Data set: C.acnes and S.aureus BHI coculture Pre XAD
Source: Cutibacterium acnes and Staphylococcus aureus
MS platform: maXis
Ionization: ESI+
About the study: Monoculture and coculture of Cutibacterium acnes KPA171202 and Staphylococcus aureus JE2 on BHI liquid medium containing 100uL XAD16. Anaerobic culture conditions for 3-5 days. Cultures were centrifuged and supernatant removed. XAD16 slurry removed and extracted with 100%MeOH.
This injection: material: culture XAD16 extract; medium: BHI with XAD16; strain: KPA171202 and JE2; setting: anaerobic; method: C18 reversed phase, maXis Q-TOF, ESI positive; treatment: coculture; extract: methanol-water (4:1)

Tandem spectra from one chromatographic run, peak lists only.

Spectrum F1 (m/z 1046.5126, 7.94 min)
pic 1046.518 / 100; pic 1023.078 / 4; pic 917.477 / 9; pic 828.420 / 4; pic 827.416 / 5
pic 588.659 / 4; pic 583.326 / 13; pic 582.233 / 4; pic 454.272 / 3; pic 428.208 / 4
pic 359.152 / 4; pic 356.115 / 4; pic 292.103 / 4; pic 287.143 / 4; pic 274.086 / 5
pic 256.075 / 5; pic 245.117 / 14; pic 244.125 / 7; pic 228.112 / 5; pic 227.100 / 5
pic 208.112 / 4; pic 186.076 / 4

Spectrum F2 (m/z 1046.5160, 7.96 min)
pic 1046.516 / 100; pic 917.507 / 4; pic 761.262 / 5; pic 675.336 / 5; pic 574.184 / 4
pic 530.248 / 5; pic 529.302 / 4; pic 512.266 / 4; pic 472.294 / 4; pic 428.217 / 4
pic 410.111 / 4; pic 344.176 / 4; pic 326.209 / 7; pic 302.153 / 4; pic 286.137 / 4
pic 274.093 / 7; pic 272.078 / 4; pic 245.111 / 13; pic 229.153 / 7; pic 227.098 / 5
pic 200.103 / 3; pic 184.119 / 4

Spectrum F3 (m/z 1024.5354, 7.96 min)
pic 827.430 / 11; pic 781.431 / 14; pic 780.421 / 19; pic 653.372 / 22; pic 652.367 / 67
pic 584.329 / 19; pic 583.324 / 41; pic 540.291 / 36; pic 539.284 / 100; pic 511.290 / 33
pic 455.268 / 19; pic 393.220 / 20; pic 392.217 / 86; pic 373.174 / 21; pic 356.142 / 22
pic 355.162 / 13; pic 342.182 / 15; pic 314.184 / 15; pic 296.163 / 12; pic 295.166 / 77
pic 245.111 / 60; pic 209.096 / 12

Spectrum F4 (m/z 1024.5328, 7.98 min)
pic 827.437 / 11; pic 780.431 / 17; pic 653.376 / 27; pic 652.367 / 58; pic 624.372 / 9
pic 584.328 / 23; pic 583.326 / 64; pic 540.288 / 19; pic 539.286 / 100; pic 512.291 / 16
pic 511.291 / 31; pic 472.290 / 14; pic 455.264 / 13; pic 392.218 / 97; pic 373.170 / 21
pic 356.148 / 16; pic 355.162 / 21; pic 314.187 / 19; pic 296.169 / 14; pic 295.165 / 90
pic 245.112 / 76; pic 148.062 / 9

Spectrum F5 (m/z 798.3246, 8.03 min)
pic 798.324 / 100; pic 574.216 / 9; pic 558.201 / 5; pic 556.213 / 6; pic 528.210 / 7
pic 487.262 / 5; pic 483.197 / 6; pic 460.186 / 5; pic 459.184 / 25; pic 388.152 / 5
pic 362.138 / 9; pic 337.217 / 4; pic 314.146 / 8; pic 278.003 / 5; pic 270.171 / 6
pic 267.109 / 5; pic 261.151 / 5; pic 245.127 / 5; pic 244.129 / 7; pic 237.075 / 5
pic 230.113 / 6; pic 120.083 / 5

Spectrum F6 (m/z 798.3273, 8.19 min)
pic 798.328 / 100; pic 796.554 / 9; pic 795.543 / 17; pic 780.317 / 4; pic 711.298 / 7
pic 575.214 / 4; pic 574.211 / 21; pic 557.217 / 6; pic 557.177 / 3; pic 556.201 / 7
pic 528.203 / 6; pic 510.182 / 3; pic 460.193 / 4; pic 459.184 / 33; pic 388.153 / 5
pic 372.147 / 5; pic 284.129 / 3; pic 230.115 / 4; pic 229.151 / 3; pic 211.139 / 3
pic 197.128 / 3; pic 187.110 / 3

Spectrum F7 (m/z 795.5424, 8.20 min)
pic 795.549 / 100; pic 780.316 / 9; pic 711.302 / 14; pic 699.269 / 9; pic 574.214 / 46
pic 568.233 / 15; pic 556.201 / 23; pic 546.261 / 10; pic 528.203 / 17; pic 460.182 / 8
pic 459.182 / 94; pic 441.171 / 8; pic 433.173 / 8; pic 411.174 / 15; pic 401.178 / 8
pic 383.185 / 17; pic 293.114 / 8; pic 244.127 / 18; pic 231.117 / 8; pic 230.109 / 8
pic 203.100 / 14; pic 197.132 / 8

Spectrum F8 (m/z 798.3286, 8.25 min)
pic 798.326 / 100; pic 796.543 / 13; pic 796.334 / 4; pic 795.550 / 13; pic 780.312 / 3
pic 736.336 / 4; pic 712.317 / 4; pic 711.293 / 4; pic 575.209 / 6; pic 574.206 / 17
pic 556.198 / 9; pic 529.199 / 5; pic 528.205 / 5; pic 474.271 / 3; pic 460.201 / 6
pic 460.175 / 4; pic 459.184 / 22; pic 451.156 / 3; pic 442.190 / 3; pic 244.131 / 6
pic 219.115 / 3; pic 184.075 / 3

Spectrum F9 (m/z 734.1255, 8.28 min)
pic 706.417 / 9; pic 626.429 / 9; pic 484.317 / 14; pic 478.305 / 13; pic 443.234 / 25
pic 385.246 / 12; pic 365.218 / 26; pic 345.171 / 19; pic 344.165 / 100; pic 343.234 / 9
pic 342.207 / 9; pic 317.166 / 10; pic 316.168 / 36; pic 272.162 / 16; pic 242.187 / 14
pic 231.077 / 34; pic 218.151 / 31; pic 215.140 / 11; pic 200.139 / 9; pic 185.165 / 13
pic 147.113 / 20; pic 129.102 / 30

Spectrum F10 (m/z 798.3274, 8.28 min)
pic 798.332 / 100; pic 796.554 / 6; pic 795.545 / 6; pic 795.354 / 6; pic 705.354 / 5
pic 575.207 / 5; pic 574.221 / 12; pic 568.231 / 5; pic 557.198 / 4; pic 556.207 / 9
pic 529.223 / 3; pic 528.206 / 5; pic 483.185 / 5; pic 481.184 / 5; pic 473.261 / 3
pic 471.252 / 3; pic 460.192 / 5; pic 459.186 / 22; pic 388.148 / 3; pic 372.154 / 5
pic 296.130 / 3; pic 171.008 / 3

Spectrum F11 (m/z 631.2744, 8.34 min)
pic 375.182 / 9; pic 333.194 / 7; pic 328.161 / 10; pic 275.147 / 8; pic 266.136 / 9
pic 264.185 / 8; pic 259.115 / 8; pic 258.108 / 33; pic 244.123 / 7; pic 241.077 / 8
pic 239.080 / 8; pic 230.098 / 9; pic 229.169 / 9; pic 229.098 / 100; pic 213.089 / 11
pic 212.107 / 8; pic 199.110 / 10; pic 184.076 / 13; pic 183.147 / 8; pic 183.088 / 9
pic 170.064 / 8; pic 147.074 / 16

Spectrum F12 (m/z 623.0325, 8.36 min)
pic 623.032 / 99; pic 559.014 / 4; pic 558.017 / 32; pic 541.006 / 13; pic 540.006 / 100
pic 478.989 / 6; pic 477.990 / 36; pic 475.994 / 20; pic 457.981 / 7; pic 455.986 / 19
pic 415.972 / 14; pic 413.977 / 13; pic 395.965 / 4; pic 393.970 / 23; pic 373.963 / 6
pic 353.954 / 4; pic 351.958 / 8; pic 331.954 / 13; pic 290.929 / 3; pic 289.946 / 7
pic 287.948 / 4
